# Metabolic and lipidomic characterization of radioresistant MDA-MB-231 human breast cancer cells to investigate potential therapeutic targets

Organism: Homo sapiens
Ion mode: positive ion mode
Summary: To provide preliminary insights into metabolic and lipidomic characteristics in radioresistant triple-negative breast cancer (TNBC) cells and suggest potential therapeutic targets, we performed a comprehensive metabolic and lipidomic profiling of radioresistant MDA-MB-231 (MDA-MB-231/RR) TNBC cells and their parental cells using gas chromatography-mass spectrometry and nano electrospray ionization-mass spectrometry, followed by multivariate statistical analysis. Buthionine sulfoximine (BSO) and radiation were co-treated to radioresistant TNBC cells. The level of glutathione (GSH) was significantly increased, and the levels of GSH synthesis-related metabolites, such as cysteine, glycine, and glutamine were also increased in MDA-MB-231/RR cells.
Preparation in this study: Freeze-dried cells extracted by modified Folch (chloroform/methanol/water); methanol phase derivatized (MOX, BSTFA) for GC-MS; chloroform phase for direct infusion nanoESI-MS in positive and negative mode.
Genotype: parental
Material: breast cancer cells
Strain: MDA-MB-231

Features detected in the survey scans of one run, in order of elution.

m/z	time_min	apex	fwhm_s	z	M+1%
808.6	1.46	2.7e4	4	-	-
575.6	1.46	2.0e4	3	-	-
522.8	1.46	1.8e4	14	-	-
824.5	1.46	1.7e4	3	-	-
610.3	1.46	3.0e4	7	-	-
718.5	1.46	2.5e4	9	-	-
537.3	1.46	2.0e4	4	-	-
795.7	1.46	2.0e4	12	-	-
811.8	1.46	1.9e4	2	-	-
583.1	1.46	1.8e4	4	-	-
733.3	1.46	2.6e4	2	-	-
832.2	1.46	2.4e4	16	-	-
806.3	1.46	2.2e4	2	1	64
719.7	1.46	2.2e4	5	-	-
836.3	1.46	2.2e4	5	-	-
1037.7	1.46	2.0e4	3	-	-
768.7	1.46	1.7e4	1	-	-
1028.6	1.46	1.7e4	2	-	-
810.5	1.46	2.5e4	5	-	-
812.6	1.46	2.4e4	9	-	-
783.4	1.46	2.4e4	9	-	-
895.2	1.46	2.2e4	7	-	-
920.4	1.46	1.9e4	2	-	-
735.8	1.46	1.8e4	1	1	52
592.8	1.46	2.6e4	10	-	-
685.0	1.46	2.3e4	7	-	-
807.7	1.46	1.8e4	1	-	-
1036.5	1.47	2.5e4	5	-	-
585.2	1.47	2.4e4	6	-	-
1168.4	1.47	2.0e4	10	-	-
769.5	1.47	1.9e4	6	-	-
798.4	1.47	1.9e4	3	-	-
823.4	1.47	1.8e4	1	-	-
684.4	1.47	1.7e4	1	-	-
816.7	1.47	3.2e4	7	-	-
577.9	1.47	2.9e4	2	-	-
721.5	1.47	2.3e4	13	-	-
624.9	1.47	2.3e4	8	-	-
1036.8	1.47	2.2e4	2	-	-
1168.7	1.47	2.2e4	3	-	-
805.3	1.47	3.6e4	1	-	-
817.0	1.47	3.4e4	6	-	-
1010.0	1.47	2.4e4	2	-	-
768.9	1.47	2.3e4	1	-	-
831.0	1.47	2.0e4	4	-	-
944.5	1.47	1.8e4	4	-	-
607.1	1.47	2.2e4	2	-	-
792.5	1.47	1.9e4	6	-	-
1007.6	1.47	1.9e4	1	-	-
762.3	1.47	3.1e4	4	-	-
1015.1	1.47	1.7e4	2	-	-
640.0	1.47	1.7e4	2	-	-
790.7	1.48	2.6e4	10	-	-
684.1	1.48	2.6e4	4	-	-
812.1	1.48	1.9e4	4	-	-
815.1	1.48	1.8e4	1	-	-
720.7	1.48	3.5e4	1	-	-
1034.7	1.48	2.2e4	2	-	-
806.7	1.48	2.0e4	3	-	-
896.9	1.48	2.0e4	6	-	-
797.0	1.48	1.9e4	8	-	-
606.1	1.48	1.8e4	1	-	-
818.0	1.48	2.5e4	2	-	-
748.7	1.48	2.2e4	3	-	-
809.8	1.48	2.0e4	2	-	-
1056.7	1.48	2.0e4	2	-	-
986.6	1.48	1.9e4	2	-	-
842.7	1.48	1.8e4	3	-	-
834.3	1.48	2.3e4	13	-	-
593.6	1.48	1.9e4	3	-	-
793.4	1.48	1.8e4	7	-	-
609.0	1.48	3.1e4	6	-	-
790.2	1.48	2.8e4	13	-	-
611.3	1.48	2.3e4	2	-	-
763.5	1.48	2.0e4	10	-	-
640.7	1.48	1.7e4	4	-	-
523.3	1.48	1.7e4	3	-	-
627.9	1.48	1.7e4	9	-	-
789.9	1.49	2.9e4	8	-	-
576.5	1.49	2.7e4	6	-	-
848.6	1.49	2.1e4	4	-	-
608.1	1.49	2.1e4	10	-	-
985.6	1.49	1.8e4	2	-	-
1044.3	1.49	1.8e4	3	-	-
616.4	1.49	1.7e4	10	-	-
585.1	1.49	2.6e4	6	1	44
822.3	1.49	2.5e4	3	1	83
1014.3	1.49	2.4e4	3	-	-
816.0	1.49	2.4e4	6	-	-
596.8	1.49	2.0e4	6	-	-
1040.7	1.49	1.9e4	4	-	-
835.0	1.49	1.9e4	5	-	-
799.7	1.49	1.8e4	1	-	-
606.7	1.49	1.7e4	2	-	-
1036.4	1.49	2.6e4	3	-	-
598.9	1.49	2.4e4	7	-	-
630.9	1.49	1.8e4	4	-	-
770.4	1.49	1.7e4	4	-	-
733.6	1.49	3.0e4	3	-	-
811.5	1.49	2.4e4	8	-	-
1168.3	1.49	1.9e4	3	-	-
616.0	1.49	1.8e4	7	-	-
610.6	1.49	3.6e4	10	-	-
593.1	1.49	2.8e4	6	-	-
1041.7	1.49	2.5e4	4	1	54
808.5	1.49	2.5e4	8	-	-
504.6	1.49	2.3e4	7	-	-
894.7	1.49	1.9e4	7	-	-
768.2	1.50	2.1e4	3	-	-
1070.0	1.50	1.9e4	1	-	-
680.0	1.50	1.8e4	2	-	-
591.7	1.50	1.7e4	7	-	-
746.6	1.50	3.7e4	7	1	52
1010.1	1.50	3.5e4	2	-	-
784.4	1.50	3.4e4	5	-	-
706.6	1.50	2.6e4	6	-	-
612.9	1.50	1.9e4	8	-	-
586.1	1.50	1.9e4	3	-	-
797.7	1.50	1.8e4	9	-	-
1057.8	1.50	1.8e4	2	-	-
576.4	1.50	3.2e4	5	-	-
810.5	1.50	2.5e4	5	-	-
833.0	1.50	2.1e4	6	-	-
607.5	1.50	1.9e4	1	-	-
775.1	1.50	2.8e4	5	-	-
706.4	1.50	2.5e4	2	-	-
822.0	1.50	1.7e4	4	-	-
735.5	1.51	2.1e4	4	-	-
794.5	1.51	2.1e4	12	-	-
792.4	1.51	2.0e4	6	-	-
784.1	1.51	1.7e4	1	-	-
896.0	1.51	2.7e4	5	-	-
811.2	1.51	2.0e4	4	-	-
960.5	1.51	1.9e4	2	-	-
785.7	1.51	3.6e4	5	-	-
610.5	1.51	3.0e4	2	-	-
818.1	1.51	2.7e4	1	-	-
810.8	1.51	2.2e4	1	-	-
598.9	1.51	2.2e4	5	-	-
685.4	1.51	2.0e4	3	-	-
799.9	1.51	1.9e4	1	-	-
596.2	1.51	1.9e4	2	-	-
793.7	1.51	1.8e4	2	-	-
609.7	1.51	2.9e4	11	-	-
809.0	1.51	2.9e4	4	-	-
734.8	1.51	2.7e4	3	-	-
768.5	1.51	2.2e4	3	1	78
1035.5	1.51	2.0e4	18	-	-
719.9	1.51	2.7e4	2	-	-
895.6	1.51	2.7e4	7	1	72
599.2	1.51	2.1e4	3	-	-
746.3	1.51	2.0e4	1	-	-
815.1	1.52	2.5e4	7	-	-
1036.8	1.52	2.5e4	17	-	-
774.7	1.52	2.1e4	5	-	-
744.5	1.52	2.1e4	7	-	-
834.6	1.52	1.9e4	5	-	-
780.5	1.52	1.8e4	6	-	-
820.6	1.52	2.4e4	1	-	-
640.8	1.52	1.9e4	24	-	-
533.1	1.52	1.7e4	2	-	-
809.5	1.52	2.6e4	5	-	-
657.0	1.52	2.0e4	2	-	-
776.1	1.52	2.0e4	15	-	-
537.1	1.52	1.9e4	6	-	-
897.1	1.52	1.9e4	2	-	-
616.9	1.52	1.8e4	4	-	-
625.4	1.52	1.7e4	2	-	-
564.4	1.52	2.5e4	2	-	-
772.7	1.52	2.0e4	10	-	-
774.3	1.52	2.0e4	2	-	-
828.2	1.52	1.9e4	2	-	-
1034.5	1.52	1.8e4	1	-	-
944.1	1.52	1.8e4	3	-	-
799.2	1.53	2.4e4	7	-	-
774.8	1.53	2.3e4	12	-	-
607.4	1.53	2.0e4	5	-	-
725.5	1.53	1.8e4	2	-	-
641.3	1.53	1.8e4	5	-	-
1040.8	1.53	1.7e4	5	-	-
609.0	1.53	3.0e4	12	-	-
532.4	1.53	2.9e4	1	-	-
721.4	1.53	2.7e4	5	-	-
614.9	1.53	2.4e4	3	-	-
807.6	1.53	2.0e4	4	-	-
607.0	1.53	2.0e4	3	-	-
676.3	1.53	1.9e4	3	-	-
608.2	1.53	2.7e4	1	-	-
985.4	1.53	2.6e4	6	-	-
632.3	1.53	1.7e4	6	-	-
720.0	1.53	2.4e4	5	-	-
812.3	1.53	2.0e4	9	-	-
730.6	1.53	1.9e4	3	-	-
773.2	1.53	1.7e4	2	-	-
746.6	1.53	3.7e4	5	-	-
532.3	1.53	2.9e4	4	-	-
592.9	1.53	2.8e4	11	-	-
677.0	1.53	2.3e4	5	-	-
798.6	1.53	2.2e4	7	-	-
733.5	1.54	3.2e4	5	-	-
815.7	1.54	2.5e4	7	-	-
1014.9	1.54	2.0e4	1	1	72
791.1	1.54	1.9e4	7	-	-
1168.5	1.54	1.8e4	2	1	107
783.9	1.54	1.7e4	1	-	-
806.5	1.54	1.7e4	3	-	-
758.1	1.54	3.2e4	1	-	-
822.7	1.54	2.3e4	3	-	-
986.2	1.54	2.1e4	6	-	-
1032.6	1.54	1.8e4	1	-	-
820.8	1.54	2.7e4	6	-	-
610.5	1.54	2.5e4	1	-	-
1154.4	1.54	2.0e4	1	-	-
686.0	1.54	2.0e4	6	-	-
823.2	1.54	1.8e4	5	-	-
794.9	1.54	2.1e4	1	-	-
826.1	1.54	2.1e4	4	-	-
730.6	1.54	1.9e4	4	-	-
703.6	1.54	3.3e4	3	-	-
1014.3	1.54	3.2e4	9	-	-
780.5	1.54	1.7e4	8	-	-
533.2	1.54	1.7e4	7	-	-
794.5	1.55	2.6e4	4	-	-
822.7	1.55	2.4e4	9	-	-
1034.3	1.55	1.7e4	2	1	104
684.1	1.55	2.9e4	2	-	-
706.6	1.55	2.3e4	4	-	-
584.9	1.55	2.1e4	4	-	-
783.7	1.55	2.6e4	9	-	-
1035.0	1.55	2.0e4	1	-	-
772.7	1.55	2.0e4	4	-	-
835.4	1.55	2.0e4	1	1	80
608.1	1.55	2.0e4	3	-	-
537.2	1.55	1.9e4	6	-	-
782.7	1.55	2.7e4	4	-	-
704.4	1.55	2.4e4	9	-	-
1036.5	1.55	2.7e4	8	-	-
1009.7	1.55	2.7e4	3	-	-
895.8	1.55	2.5e4	3	-	-
522.7	1.55	2.1e4	19	-	-
805.6	1.55	2.1e4	2	-	-
631.3	1.55	2.1e4	1	-	-
721.2	1.55	1.8e4	1	-	-
1039.0	1.55	1.8e4	3	-	-
615.2	1.55	1.8e4	5	-	-
671.1	1.55	1.8e4	5	-	-
1042.4	1.55	1.8e4	4	-	-
608.5	1.56	2.9e4	10	-	-
721.3	1.56	2.7e4	5	-	-
532.0	1.56	2.6e4	1	-	-
777.1	1.56	2.1e4	8	-	-
826.3	1.56	1.7e4	3	-	-
768.5	1.56	2.6e4	6	-	-
685.1	1.56	2.4e4	7	-	-
609.6	1.56	2.4e4	4	-	-
825.3	1.56	2.0e4	8	-	-
1041.8	1.56	2.0e4	3	-	-
613.1	1.56	1.8e4	10	-	-
593.3	1.56	2.5e4	7	-	-
612.2	1.56	2.1e4	8	-	-
750.5	1.56	2.0e4	2	-	-
537.4	1.56	1.9e4	1	-	-
1041.4	1.56	1.7e4	1	-	-
784.0	1.56	2.2e4	1	-	-
600.2	1.56	1.9e4	10	-	-
596.6	1.56	1.8e4	3	-	-
577.0	1.56	2.9e4	3	-	-
595.7	1.56	2.6e4	16	1	60
834.9	1.56	1.9e4	17	-	-
1009.2	1.57	3.2e4	8	-	-
806.3	1.57	2.5e4	6	-	-
810.4	1.57	2.5e4	11	-	-
768.1	1.57	2.1e4	3	-	-
808.4	1.57	1.9e4	2	-	-
805.9	1.57	1.7e4	1	-	-
734.5	1.57	3.3e4	3	1	45
720.8	1.57	3.2e4	2	-	-
532.2	1.57	2.8e4	5	-	-
817.0	1.57	2.8e4	3	-	-
718.7	1.57	2.6e4	5	-	-
599.3	1.57	1.7e4	1	-	-
614.2	1.57	1.7e4	7	-	-
733.6	1.57	3.2e4	1	-	-
1037.6	1.57	2.0e4	10	-	-
687.0	1.57	2.0e4	8	-	-
744.5	1.57	1.9e4	4	1	71
1072.0	1.57	1.9e4	2	-	-
799.9	1.57	2.8e4	4	-	-
815.0	1.57	2.5e4	15	-	-
1027.1	1.57	1.8e4	1	-	-
594.4	1.57	3.7e4	4	-	-
562.8	1.57	3.0e4	2	-	-
792.5	1.57	2.4e4	4	-	-
613.1	1.57	2.3e4	7	-	-
590.8	1.57	2.0e4	8	-	-
823.5	1.57	1.9e4	6	-	-
598.9	1.57	1.9e4	2	-	-
810.0	1.57	1.8e4	2	-	-
748.4	1.58	2.4e4	10	-	-
782.8	1.58	2.2e4	1	-	-
1072.3	1.58	1.7e4	7	-	-
1034.0	1.58	1.7e4	3	-	-
577.0	1.58	2.7e4	11	-	-
985.6	1.58	2.2e4	3	-	-
775.1	1.58	2.2e4	6	-	-
814.7	1.58	2.4e4	7	-	-
670.4	1.58	2.0e4	4	-	-
735.7	1.58	1.9e4	5	-	-
607.7	1.58	1.8e4	3	-	-
586.1	1.58	1.8e4	11	-	-
733.6	1.58	3.5e4	5	-	-
627.0	1.58	2.4e4	9	-	-
984.9	1.58	1.9e4	3	-	-
799.1	1.58	1.8e4	2	-	-
766.5	1.58	1.8e4	7	-	-
594.3	1.59	3.1e4	3	-	-
1035.2	1.59	3.1e4	2	-	-
612.4	1.59	2.2e4	4	-	-
811.8	1.59	2.0e4	3	-	-
703.2	1.59	1.9e4	5	-	-
596.0	1.59	1.9e4	6	-	-
1032.5	1.59	1.7e4	6	-	-
768.5	1.59	2.4e4	5	-	-
703.6	1.59	2.3e4	5	-	-
824.4	1.59	1.9e4	1	-	-
601.2	1.59	1.8e4	2	-	-
813.8	1.59	1.7e4	2	-	-
895.7	1.59	2.9e4	5	1	73
718.5	1.59	2.8e4	11	-	-
836.5	1.59	2.0e4	4	-	-
615.3	1.59	1.9e4	6	-	-
592.8	1.59	2.7e4	4	-	-
1169.5	1.59	1.9e4	2	-	-
986.6	1.59	1.7e4	3	-	-
896.1	1.59	2.6e4	3	-	-
944.1	1.59	2.1e4	2	1	63
1169.3	1.59	1.9e4	11	-	-
598.4	1.59	1.8e4	12	-	-
1055.8	1.59	1.7e4	1	-	-
1042.3	1.59	1.7e4	2	-	-
1008.5	1.60	2.1e4	2	-	-
746.2	1.60	2.0e4	2	-	-
822.3	1.60	1.9e4	8	-	-
563.8	1.60	1.9e4	1	-	-
598.9	1.60	1.8e4	5	-	-
1057.2	1.60	1.7e4	2	-	-
734.6	1.60	3.0e4	2	-	-
820.5	1.60	2.5e4	1	-	-
718.7	1.60	2.4e4	1	-	-
1037.7	1.60	2.2e4	3	1	102
809.4	1.60	2.2e4	6	-	-
593.2	1.60	1.8e4	1	-	-
816.9	1.60	3.0e4	9	-	-
816.9	1.60	2.7e4	2	-	-
585.1	1.60	2.3e4	7	-	-
824.7	1.60	2.2e4	12	-	-
824.8	1.60	2.1e4	11	-	-
504.6	1.60	2.0e4	7	-	-
1041.5	1.60	1.8e4	6	-	-
817.6	1.60	2.9e4	8	-	-
735.3	1.60	2.2e4	2	-	-
823.8	1.60	1.8e4	9	-	-
746.5	1.60	3.5e4	5	1	56
1009.6	1.60	3.4e4	3	-	-
1014.0	1.60	3.3e4	3	-	-
611.3	1.60	3.3e4	6	-	-
1086.8	1.60	2.0e4	1	-	-
624.6	1.60	2.0e4	10	-	-
794.6	1.61	2.5e4	2	-	-
812.6	1.61	2.5e4	8	-	-
707.5	1.61	1.7e4	8	-	-
633.0	1.61	1.7e4	9	-	-
578.3	1.61	3.5e4	9	-	-
814.4	1.61	2.1e4	12	-	-
1056.6	1.61	2.0e4	3	-	-
943.9	1.61	1.7e4	4	-	-
734.5	1.61	3.5e4	7	-	-
762.4	1.61	2.9e4	1	-	-
796.4	1.61	2.7e4	4	-	-
985.2	1.61	2.3e4	4	-	-
775.3	1.61	2.0e4	8	-	-
721.7	1.61	1.9e4	1	-	-
617.1	1.61	2.3e4	8	-	-
1014.7	1.61	2.1e4	2	-	-
799.4	1.61	2.1e4	13	-	-
812.6	1.61	2.1e4	9	-	-
592.1	1.61	1.9e4	8	-	-
1039.2	1.61	1.8e4	3	-	-
706.5	1.61	2.5e4	6	-	-
562.5	1.61	2.4e4	1	-	-
626.0	1.61	2.0e4	8	-	-
1070.7	1.61	1.9e4	6	1	51
798.5	1.61	1.7e4	1	-	-
585.0	1.62	3.0e4	4	-	-
577.8	1.62	2.7e4	8	-	-
986.4	1.62	2.2e4	9	-	-
704.6	1.62	2.1e4	7	-	-
625.1	1.62	2.1e4	10	-	-
610.1	1.62	3.0e4	4	-	-
820.5	1.62	2.9e4	1	-	-
